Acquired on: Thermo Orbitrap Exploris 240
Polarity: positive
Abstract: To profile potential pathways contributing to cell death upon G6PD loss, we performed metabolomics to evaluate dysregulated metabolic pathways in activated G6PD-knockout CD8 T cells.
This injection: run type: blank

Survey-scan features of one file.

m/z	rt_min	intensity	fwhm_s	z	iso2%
177.007	10.27	1.6e4	22	-	-
186.995	10.27	1.6e4	22	-	-
247.004	10.27	1.5e4	32	-	-
198.055	10.27	1.5e4	16	-	-
159.970	10.27	1.4e4	37	-	-
218.009	10.27	1.4e4	33	-	-
194.900	10.27	1.4e4	39	-	-
155.060	10.27	1.3e4	27	-	-
216.054	10.27	1.2e4	32	-	-
215.059	10.27	1.2e4	30	-	-
236.945	10.27	1.2e4	25	-	-
350.839	10.27	1.1e4	47	-	-
164.017	10.27	1.0e4	40	-	-
261.025	10.27	9.7e3	27	-	-
278.921	10.27	9.4e3	18	-	-
182.077	10.27	9.1e3	13	-	-
206.027	10.27	9.1e3	27	-	-
227.223	10.27	9.0e3	49	-	-
143.995	10.27	8.8e3	27	-	-
374.884	10.27	8.8e3	39	-	-
216.016	10.27	8.0e3	32	-	-
175.999	10.27	7.9e3	12	-	-
258.013	10.27	7.6e3	32	-	-
240.975	10.27	7.3e3	20	-	-
239.977	10.27	7.0e3	37	-	-
385.254	10.27	7.0e3	10	-	-
195.918	10.27	6.9e3	20	-	-
223.065	10.27	6.9e3	23	-	-
347.078	10.27	6.8e3	17	-	-
239.043	10.27	6.5e3	13	-	-
449.395	10.27	5.8e3	20	-	-
234.944	10.27	5.8e3	15	-	-
204.016	10.27	5.6e3	18	-	-
465.390	10.27	5.4e3	18	-	-
285.128	10.27	5.3e3	18	-	-
366.836	10.27	5.2e3	15	-	-
242.087	10.27	5.2e3	13	-	-
196.087	10.27	4.8e3	10	-	-
297.202	10.29	1.1e5	54	1	-
204.939	10.29	4.9e4	42	-	-
138.968	10.29	4.6e4	32	-	-
157.017	10.29	4.0e4	32	-	-
220.971	10.29	3.8e4	35	-	-
262.981	10.29	3.5e4	28	-	-
183.061	10.29	3.0e4	28	-	-
139.095	10.29	2.9e4	27	-	-
308.886	10.29	2.7e4	49	-	-
284.867	10.29	2.5e4	46	-	-
334.865	10.29	2.3e4	45	-	-
228.954	10.29	2.0e4	39	-	-
311.007	10.29	1.9e4	39	-	-
137.984	10.29	1.8e4	47	-	-
154.977	10.29	1.7e4	23	-	-
213.113	10.29	1.5e4	22	-	-
157.028	10.29	1.3e4	22	-	-
217.015	10.29	1.2e4	28	-	-
139.018	10.29	1.1e4	67	-	-
179.114	10.29	9.6e3	27	-	-
281.952	10.29	9.4e3	30	-	-
260.044	10.29	9.4e3	22	-	-
345.202	10.29	9.3e3	324	-	-
185.021	10.29	9.1e3	30	-	-
270.965	10.29	8.8e3	39	-	-
177.980	10.29	8.8e3	39	-	-
239.941	10.29	8.4e3	39	-	-
218.945	10.29	7.7e3	23	-	-
180.998	10.29	7.6e3	39	-	-
326.877	10.29	7.4e3	27	-	-
172.028	10.29	7.1e3	27	-	-
479.405	10.29	6.9e3	39	-	-
201.095	10.29	6.8e3	20	-	-
198.951	10.29	6.5e3	27	-	-
236.910	10.29	6.2e3	20	-	-
599.026	10.29	6.2e3	22	-	-
137.000	10.29	6.2e3	22	-	-
434.812	10.29	6.0e3	18	-	-
352.968	10.29	5.6e3	20	-	-
405.369	10.29	4.5e3	11	-	-
253.176	10.32	9.4e4	76	-	-
244.932	10.32	6.0e4	329	-	-
165.025	10.32	2.7e4	44	-	-
179.994	10.32	2.4e4	35	-	-
176.983	10.32	1.9e4	32	-	-
562.954	10.32	1.2e4	58	-	-
226.936	10.32	1.2e4	56	-	-
418.847	10.32	1.2e4	37	-	-
302.974	10.32	1.0e4	37	-	-
154.907	10.32	1.0e4	58	-	-
285.078	10.32	1.0e4	32	-	-
352.876	10.32	8.6e3	35	-	-
310.957	10.32	8.3e3	46	-	-
462.362	10.32	7.5e3	303	-	-
263.903	10.32	6.9e3	46	-	-
218.072	10.32	6.8e3	387	-	-
578.928	10.32	6.3e3	40	-	-
262.905	10.32	5.8e3	51	-	-
493.348	10.32	5.7e3	32	-	-
458.875	10.32	5.0e3	18	-	-
268.893	10.35	9.0e4	51	-	-
310.904	10.35	2.7e4	46	-	-
292.908	10.35	1.9e4	47	-	-
204.993	10.35	1.8e4	42	-	-
188.962	10.35	1.5e4	42	-	-
203.955	10.35	1.1e4	56	-	-
286.943	10.35	1.1e4	44	-	-
260.906	10.35	1.0e4	81	-	-
416.868	10.35	1.0e4	37	-	-
286.996	10.35	9.1e3	33	-	-
198.965	10.35	9.0e3	44	-	-
229.202	10.35	7.7e3	335	-	-
131.069	10.35	6.3e3	176	-	-
464.844	10.35	6.2e3	33	-	-
218.895	10.38	2.5e4	47	-	-
374.858	10.38	2.4e4	51	-	-
350.897	10.38	1.9e4	61	3	-
326.936	10.38	1.1e4	46	-	-
260.872	10.38	9.6e3	52	-	-
414.850	10.38	9.1e3	56	-	-
326.844	10.38	8.2e3	52	-	-
456.803	10.38	8.1e3	40	-	-
223.910	10.38	6.3e3	51	-	-
392.907	10.38	5.3e3	12	-	-
162.929	10.40	6.7e4	52	-	-
186.944	10.40	2.8e4	52	-	-
394.990	10.40	1.7e4	56	-	-
290.910	10.40	1.4e4	95	-	-
374.892	10.40	1.3e4	74	-	-
398.872	10.40	9.2e3	52	-	-
334.919	10.40	8.9e3	42	-	-
332.989	10.40	8.3e3	72	-	-
178.903	10.40	8.3e3	68	-	-
564.840	10.40	6.1e3	93	-	-
440.839	10.40	5.4e3	15	-	-
156.990	10.40	5.3e3	8	-	-
372.879	10.40	5.1e3	14	-	-
155.920	10.40	4.8e3	10	-	-
449.337	10.43	4.3e4	305	1	-
358.919	10.43	3.3e4	265	-	-
367.094	10.43	1.4e4	164	-	-
161.077	10.43	1.1e4	49	-	-
632.848	10.43	8.8e3	70	-	-
120.972	10.43	8.4e3	46	-	-
122.945	10.43	7.1e3	35	-	-
212.936	10.43	6.6e3	72	-	-
316.921	10.43	6.4e3	17	-	-
118.998	10.43	5.9e3	18	-	-
480.857	10.43	5.9e3	22	-	-
446.847	10.43	5.6e3	21	-	-
144.065	10.43	5.5e3	53	-	-
556.505	10.43	4.7e3	9	-	-
217.107	10.46	2.1e4	15	-	-
306.858	10.46	4.9e3	12	-	-
148.097	10.49	1.0e5	7	-	-
472.275	10.49	7.3e3	7	-	-
184.889	10.55	1.4e4	28	-	-
224.881	10.55	6.7e3	19	-	-
400.215	10.58	7.8e3	88	-	-
130.958	10.58	5.3e3	23	-	-
296.233	10.58	5.0e3	9	-	-
203.183	10.58	4.6e3	34	-	-
186.112	10.58	4.5e3	7	-	-
182.081	10.61	8.8e3	14	-	-
253.923	10.61	5.3e3	80	-	-
165.112	10.61	5.2e3	113	-	-
551.218	10.61	4.7e3	38	-	-
733.551	10.61	4.4e3	21	-	-
170.096	10.61	4.2e3	36	-	-
258.170	10.64	1.1e4	11	-	-
364.342	10.64	5.8e3	91	-	-
468.441	10.67	2.4e4	160	-	-
460.239	10.67	8.0e3	7	-	-
436.236	10.67	4.8e3	14	-	-
747.566	10.67	4.8e3	48	-	-
267.172	10.67	4.4e3	12	-	-
386.939	10.69	6.7e3	150	-	-
459.351	10.69	6.6e3	157	-	-
357.283	10.69	5.4e3	21	-	-
160.133	10.69	4.4e3	31	-	-
264.955	10.72	3.9e4	202	-	-
176.139	10.72	2.2e4	39	-	-
206.109	10.72	6.8e3	349	-	-
286.249	10.72	6.1e3	107	-	-
123.100	10.72	5.6e3	77	-	-
362.902	10.72	3.9e3	20	-	-
258.946	10.78	7.2e3	162	-	-
548.346	10.78	6.9e3	100	-	-
256.892	10.78	6.6e3	169	-	-
251.032	10.78	6.5e3	143	-	-
378.905	10.78	6.1e3	155	-	-
673.529	10.78	5.0e3	92	-	-
508.848	10.78	4.9e3	69	-	-
504.320	10.81	9.6e3	245	-	-
324.907	10.81	9.1e3	170	-	-
420.833	10.81	7.0e3	157	-	-
342.975	10.84	1.4e4	146	-	-
416.213	10.84	9.2e3	9	-	-
119.090	10.84	5.5e3	20	-	-
227.200	10.84	4.5e3	59	-	-
223.045	10.84	4.2e3	23	-	-
468.931	10.84	3.9e3	14	-	-
504.861	10.87	1.1e4	150	-	-
152.100	10.87	5.2e3	84	-	-
558.421	10.87	5.1e3	75	-	-
347.310	10.87	4.5e3	18	-	-
194.154	10.87	4.3e3	13	-	-
184.133	10.87	4.2e3	14	-	-
188.128	10.87	3.7e3	13	-	-
372.186	10.90	9.7e3	11	-	-
453.398	10.90	6.5e3	155	-	-
180.159	10.90	6.0e3	164	-	-
616.463	10.90	5.2e3	77	-	-
303.903	10.90	3.7e3	16	-	-
391.961	10.93	1.6e4	168	-	-
430.400	10.93	8.9e3	308	-	-
469.445	10.93	7.4e3	146	-	-
338.020	10.93	4.6e3	31	-	-
130.958	10.93	4.5e3	9	-	-
304.899	10.96	1.6e4	179	-	-
444.851	10.96	1.2e4	179	-	-
198.127	10.96	5.9e3	143	-	-
681.484	10.96	5.6e3	115	-	-
442.338	10.96	5.4e3	169	-	-
267.172	10.96	4.4e3	14	-	-
450.431	10.96	4.1e3	54	-	-
322.910	10.99	9.5e4	169	-	-
400.888	10.99	8.4e4	172	-	-
242.973	10.99	6.3e4	168	-	-
399.891	10.99	1.9e4	170	-	-
438.843	10.99	9.1e3	167	-	-
419.316	10.99	5.8e3	90	-	-
346.946	11.02	1.7e4	160	-	-
442.934	11.02	1.2e4	145	-	-
360.986	11.02	7.3e3	148	-	-
776.574	11.02	5.6e3	127	-	-
345.950	11.02	5.2e3	32	-	-
811.561	11.02	5.1e3	59	-	-
326.882	11.02	4.8e3	40	-	-
382.877	11.05	3.5e4	172	-	-
338.884	11.05	1.6e4	153	-	-
398.851	11.05	8.6e3	163	-	-
328.160	11.05	8.2e3	7	-	-
369.187	11.05	6.5e3	7	-	-
281.048	11.05	5.3e3	48	-	-
183.078	11.05	4.9e3	54	-	-
460.854	11.05	4.7e3	54	-	-
364.866	11.05	4.6e3	25	-	-
433.284	11.05	4.1e3	14	-	-
302.939	11.08	1.0e4	200	-	-
420.952	11.08	9.8e3	141	-	-
416.861	11.08	7.9e3	150	-	-
556.505	11.08	4.6e3	56	-	-
518.900	11.11	8.6e3	139	-	-
368.928	11.11	5.3e3	145	-	-
505.855	11.11	4.9e3	43	-	-
401.349	11.14	1.8e4	236	1	-
854.584	11.14	6.6e3	279	-	-
318.275	11.14	5.1e3	70	-	-
582.839	11.14	4.5e3	36	-	-
372.347	11.18	6.6e3	152	-	-
169.086	11.18	4.1e3	48	-	-
390.964	11.18	4.0e3	23	-	-
364.957	11.21	1.5e4	150	-	-
280.928	11.21	7.7e3	163	-	-
410.937	11.21	6.2e3	157	-	-
484.870	11.21	6.0e3	162	-	-
218.153	11.21	5.2e3	70	-	-
313.366	11.21	5.0e3	45	-	-
166.086	11.21	4.4e3	47	-	-
128.957	11.24	7.7e3	25	-	-
315.264	11.24	6.1e3	84	-	-
362.953	11.24	5.3e3	88	-	-
338.870	11.24	5.1e3	25	-	-
405.858	11.24	5.0e3	38	-	-
498.400	11.24	4.8e3	100	-	-
209.149	11.24	4.8e3	40	-	-
238.180	11.24	4.1e3	59	-	-
178.119	11.27	2.7e4	11	-	-
173.153	11.27	4.5e3	13	-	-
413.266	11.27	4.4e3	40	-	-
397.916	11.30	6.5e3	162	-	-
344.299	11.30	5.3e3	94	-	-
358.981	11.33	1.1e4	143	-	-
424.924	11.33	9.7e3	150	-	-
267.009	11.33	7.7e3	155	-	-
429.380	11.33	6.8e3	224	-	-
212.164	11.33	4.1e3	20	-	-
277.201	11.33	4.0e3	13	-	-
254.179	11.39	6.0e3	91	-	-
282.888	11.39	6.0e3	164	-	-
338.020	11.39	4.9e3	68	-	-
172.133	11.39	4.4e3	22	-	-
278.903	11.42	1.7e4	207	-	-
287.149	11.42	5.0e3	136	-	-
403.372	11.42	3.9e3	18	-	-
381.880	11.45	8.9e3	165	-	-
580.297	11.45	6.2e3	172	-	-
285.228	11.45	5.6e3	134	-	-
243.972	11.45	5.3e3	134	-	-
356.880	11.45	5.1e3	81	-	-
455.348	11.45	4.6e3	29	-	-
231.159	11.45	4.4e3	63	-	-
295.249	11.47	1.4e4	242	-	-
121.035	11.47	4.9e3	45	-	-
279.093	11.47	4.2e3	59	-	-
123.091	11.51	6.3e3	170	-	-
184.133	11.51	4.6e3	20	-	-
608.385	11.56	6.1e3	100	-	-
324.158	11.56	5.3e3	164	-	-
124.087	11.56	5.0e3	29	-	-
462.147	11.56	4.6e3	38	-	-
246.074	11.56	4.5e3	63	-	-
131.106	11.59	4.7e3	18	-	-
626.233	11.59	4.3e3	30	-	-
205.068	11.62	9.1e3	16	-	-
284.178	11.62	7.3e3	190	-	-
174.149	11.62	4.6e3	13	-	-
267.172	11.62	4.1e3	25	-	-
309.041	11.65	4.7e3	9	-	-
277.201	11.65	4.1e3	23	-	-
227.050	11.68	8.9e3	14	-	-
324.921	11.68	5.2e3	75	-	-
582.838	11.68	4.4e3	16	-	-
184.133	11.68	4.3e3	14	-	-
350.848	11.71	4.0e3	11	-	-
689.524	11.77	4.9e3	98	-	-
380.875	11.77	4.0e3	16	-	-
426.840	11.77	3.9e3	11	-	-
323.910	11.80	1.5e4	170	-	-
405.858	11.86	4.2e3	25	-	-
166.086	11.89	4.3e3	16	-	-
130.958	11.92	4.7e3	21	-	-
348.937	11.95	6.5e3	155	-	-
433.284	11.95	4.3e3	29	-	-
393.291	11.98	5.4e3	133	-	-
218.153	11.98	5.3e3	71	-	-
374.858	11.98	4.8e3	27	-	-
328.915	11.98	4.3e3	25	-	-
234.944	11.98	4.1e3	20	-	-
512.857	12.01	4.7e3	54	-	-
120.123	12.01	4.6e3	12	-	-
134.073	12.01	4.1e3	45	-	-
174.149	12.01	4.0e3	21	-	-
123.117	12.04	3.8e3	11	-	-
253.923	12.04	3.7e3	13	-	-
343.896	12.07	1.0e4	210	-	-
272.222	12.07	3.7e3	11	-	-
119.130	12.10	4.9e3	21	-	-
212.164	12.10	4.0e3	14	-	-
184.979	12.13	1.9e4	9	-	-
224.972	12.13	1.1e4	9	-	-
502.880	12.16	1.2e4	172	-	-
277.201	12.16	5.3e3	29	-	-
220.129	12.16	4.9e3	7	-	-
167.048	12.16	3.8e3	16	-	-
227.164	12.16	3.7e3	14	-	-
427.877	12.19	5.2e3	153	-	-
564.840	12.19	4.2e3	20	-	-
300.216	12.19	3.7e3	14	-	-
131.071	12.22	6.7e3	157	-	-
403.232	12.22	5.3e3	158	-	-
249.206	12.22	4.9e3	16	-	-
582.839	12.25	4.5e3	39	-	-
443.898	12.25	4.3e3	27	-	-
760.579	12.25	4.1e3	20	-	-
119.128	12.31	2.7e4	7	-	-
202.083	12.31	1.0e4	13	-	-
296.233	12.31	5.5e3	129	-	-
364.342	12.31	4.0e3	14	-	-
300.928	12.34	1.1e4	209	-	-
366.874	12.34	9.4e3	207	-	-
548.346	12.34	5.3e3	29	-	-
400.215	12.34	4.3e3	41	-	-
500.890	12.37	7.0e3	146	-	-
362.953	12.37	5.0e3	16	-	-
279.093	12.37	4.1e3	23	-	-
202.073	12.43	7.8e3	27	-	-
162.149	12.43	7.0e3	92	-	-
395.920	12.43	6.9e3	162	-	-
507.851	12.43	5.7e3	167	-	-
460.854	12.46	4.8e3	45	-	-
172.133	12.46	4.7e3	59	-	-
293.196	12.46	4.6e3	57	-	-
272.222	12.46	4.6e3	12	-	-
334.865	12.46	3.7e3	20	-	-
406.892	12.49	1.3e4	172	-	-
268.969	12.49	5.8e3	145	-	-
238.199	12.49	4.1e3	12	-	-
213.185	12.52	4.8e3	23	-	-
194.154	12.52	4.8e3	25	-	-
616.463	12.52	4.6e3	50	-	-
212.164	12.52	4.4e3	18	-	-
462.147	12.52	4.2e3	23	-	-
326.882	12.52	4.1e3	12	-	-
811.561	12.52	4.0e3	21	-	-
169.086	12.52	3.9e3	11	-	-
526.843	12.55	9.2e3	152	-	-
503.865	12.55	5.6e3	127	-	-
183.078	12.55	5.2e3	62	-	-
580.857	12.55	4.6e3	21	-	-
673.530	12.55	4.6e3	25	-	-
